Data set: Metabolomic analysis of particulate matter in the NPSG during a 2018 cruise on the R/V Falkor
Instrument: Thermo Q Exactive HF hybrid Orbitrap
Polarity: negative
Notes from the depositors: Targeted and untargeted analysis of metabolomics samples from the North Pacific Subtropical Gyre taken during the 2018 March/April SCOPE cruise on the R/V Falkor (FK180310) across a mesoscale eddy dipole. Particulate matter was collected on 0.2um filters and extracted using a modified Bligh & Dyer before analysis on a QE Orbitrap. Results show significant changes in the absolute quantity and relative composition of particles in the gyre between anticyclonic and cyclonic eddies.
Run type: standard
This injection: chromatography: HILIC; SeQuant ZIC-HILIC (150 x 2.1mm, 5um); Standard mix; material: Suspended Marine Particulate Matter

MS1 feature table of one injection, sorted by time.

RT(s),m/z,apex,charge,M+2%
278,214.080,8.2e4,-,-
279,162.066,1.4e5,-,-
279,229.144,1.0e5,-,-
280,182.996,1.7e5,-,-
280,201.113,9.3e4,-,-
281,241.108,1.3e5,-,-
281,185.154,1.2e5,-,-
281,117.091,9.3e4,-,-
282,68.013,5.3e5,-,-
282,120.056,5.2e5,-,-
282,133.051,3.7e5,-,-
282,122.035,3.2e5,-,-
282,213.149,2.7e5,-,-
282,125.034,1.5e5,-,-
282,121.040,1.4e5,-,-
282,113.060,1.1e5,-,-
282,227.092,8.7e4,-,-
283,60.974,1.7e5,-,-
284,61.010,1.9e5,-,-
284,107.933,8.9e4,-,-
286,353.066,4.0e5,-,-
287,123.901,2.4e5,-,-
288,60.869,5.8e5,-,-
288,155.999,1.2e5,-,-
290,244.065,1.8e5,-,-
290,257.103,9.3e4,-,-
290,319.140,7.8e4,-,-
291,283.042,3.1e5,-,-
291,131.070,1.9e5,-,-
291,100.003,1.0e5,-,-
291,279.039,1.4e5,-,-
291,174.055,1.2e5,-,-
292,233.103,1.2e5,-,-
292,426.839,1.1e5,-,-
292,89.023,8.4e4,-,-
292,96.984,7.3e4,-,-
293,61.010,1.8e5,-,-
293,152.038,1.5e5,-,-
293,275.114,1.3e5,-,-
293,180.093,1.0e5,-,-
294,167.017,1.3e5,-,-
295,372.105,3.0e5,-,-
295,265.044,2.2e5,-,-
295,205.997,1.4e5,-,-
296,92.024,5.7e5,-,-
296,65.997,4.6e5,-,-
296,123.055,4.3e5,-,-
296,86.023,4.1e5,-,-
296,105.045,4.1e5,-,-
296,81.045,3.7e5,-,-
296,107.024,2.8e5,-,-
296,143.070,2.7e5,-,-
296,114.018,2.6e5,-,-
296,99.019,2.2e5,-,-
296,84.008,2.0e5,-,-
296,168.021,1.3e5,-,-
296,155.070,1.1e5,-,-
297,257.103,1.1e5,-,-
299,172.007,5.3e5,-,-
300,131.035,4.3e5,-,-
300,171.067,4.3e5,-,-
300,136.051,4.1e5,-,-
300,130.040,4.0e5,-,-
300,107.043,3.9e5,-,-
300,163.062,3.7e5,-,-
300,122.035,2.5e5,-,-
300,198.078,2.3e5,-,-
300,189.077,2.1e5,-,-
300,146.071,2.1e5,-,-
300,173.082,1.7e5,-,-
300,157.015,1.1e5,-,-
301,217.835,3.4e5,-,-
302,306.058,3.5e5,-,-
302,61.003,2.8e5,-,-
302,201.113,1.2e5,-,-
302,241.108,1.1e5,-,-
303,136.076,1.2e5,-,-
303,131.070,9.0e4,-,-
304,120.056,5.7e5,-,-
304,61.017,5.2e5,-,-
304,131.035,4.1e5,-,-
304,157.051,3.3e5,-,-
304,96.008,1.5e5,-,-
304,125.034,1.4e5,-,-
304,187.999,1.3e5,-,-
304,119.060,1.3e5,-,-
304,146.035,1.2e5,-,-
305,445.642,5.6e5,-,-
305,147.067,3.1e5,-,-
305,284.268,1.6e5,-,-
305,190.974,9.1e4,-,-
306,380.714,1.9e5,-,-
306,100.003,1.0e5,-,-
306,113.060,1.0e5,-,-
306,227.129,8.3e4,-,-
307,440.806,3.2e5,-,-
307,304.771,1.6e5,-,-
307,276.799,9.1e4,-,-
308,188.905,5.5e5,-,-
308,68.013,4.7e5,-,-
308,438.807,4.7e5,-,-
308,148.051,4.7e5,-,-
308,111.055,3.7e5,-,-
308,133.051,3.4e5,-,-
308,95.024,2.7e5,-,-
308,99.019,2.5e5,-,-
308,186.078,2.4e5,-,-
308,134.071,2.2e5,-,-
308,108.056,1.7e5,-,-
308,121.040,1.5e5,-,-
308,84.008,1.5e5,-,-
310,82.029,4.4e5,-,-
310,150.066,3.6e5,-,-
310,187.097,1.5e5,-,-
310,172.976,1.4e5,-,-
310,144.056,1.3e5,-,-
310,187.061,2.3e5,-,-
310,229.108,1.1e5,-,-
311,331.176,7.7e4,-,-
312,349.875,8.0e4,-,-
313,61.005,1.6e5,-,-
315,117.055,2.0e5,-,-
316,147.066,1.6e5,-,-
317,61.027,3.1e5,-,-
317,164.071,3.0e5,-,-
317,125.035,1.0e5,-,-
318,75.008,1.8e5,-,-
319,227.338,1.9e5,-,-
319,61.005,1.6e5,-,-
319,60.974,1.3e5,-,-
319,235.119,1.2e5,-,-
320,60.870,4.8e5,-,-
320,60.957,2.1e5,-,-
321,155.070,1.1e5,-,-
321,189.077,1.1e5,-,-
322,215.045,1.3e5,-,-
322,257.103,7.9e4,-,-
323,104.042,2.0e5,-,-
323,224.803,1.4e5,-,-
323,271.119,1.2e5,-,-
325,173.082,9.5e4,-,-
325,113.060,8.7e4,-,-
326,120.056,5.5e5,-,-
326,131.035,5.0e5,-,-
326,121.051,4.7e5,-,-
326,105.045,4.6e5,-,-
326,130.040,4.4e5,-,-
326,171.067,4.2e5,-,-
326,157.051,3.6e5,-,-
326,118.040,3.2e5,-,-
326,61.036,3.0e5,-,-
326,186.078,2.4e5,-,-
326,146.071,2.1e5,-,-
326,133.051,2.0e5,-,-
326,198.078,1.8e5,-,-
326,96.055,1.5e5,-,-
326,162.066,1.3e5,-,-
326,108.055,1.3e5,-,-
328,61.009,1.8e5,-,-
329,60.957,3.2e5,-,-
329,157.012,2.5e5,-,-
329,175.061,1.9e5,-,-
329,155.999,1.2e5,-,-
329,136.076,1.2e5,-,-
330,245.103,1.9e5,-,-
330,99.044,2.0e5,-,-
330,99.019,1.7e5,-,-
330,125.034,1.6e5,-,-
330,190.974,1.2e5,-,-
330,241.108,1.2e5,-,-
331,175.010,2.8e5,-,-
332,291.145,1.3e5,-,-
332,185.154,1.0e5,-,-
333,213.073,1.1e5,-,-
333,171.102,1.1e5,-,-
335,137.035,1.6e5,-,-
335,317.161,1.5e5,-,-
336,92.024,4.8e5,-,-
336,148.051,3.7e5,-,-
336,123.055,2.9e5,-,-
336,138.066,2.2e5,-,-
336,227.201,1.1e5,-,-
337,61.017,5.3e5,-,-
337,145.051,5.0e5,-,-
337,82.040,4.5e5,-,-
337,66.009,2.2e5,-,-
337,114.019,2.0e5,-,-
337,173.082,1.6e5,-,-
337,233.103,1.3e5,-,-
337,162.066,1.2e5,-,-
338,60.870,4.9e5,-,-
338,61.017,3.3e5,-,-
338,147.067,2.1e5,-,-
339,100.762,1.1e5,-,-
340,60.974,1.7e5,-,-
341,116.927,5.2e5,-,-
341,100.984,4.3e5,-,-
341,60.957,2.6e5,-,-
341,80.011,2.6e5,-,-
341,85.998,2.3e5,-,-
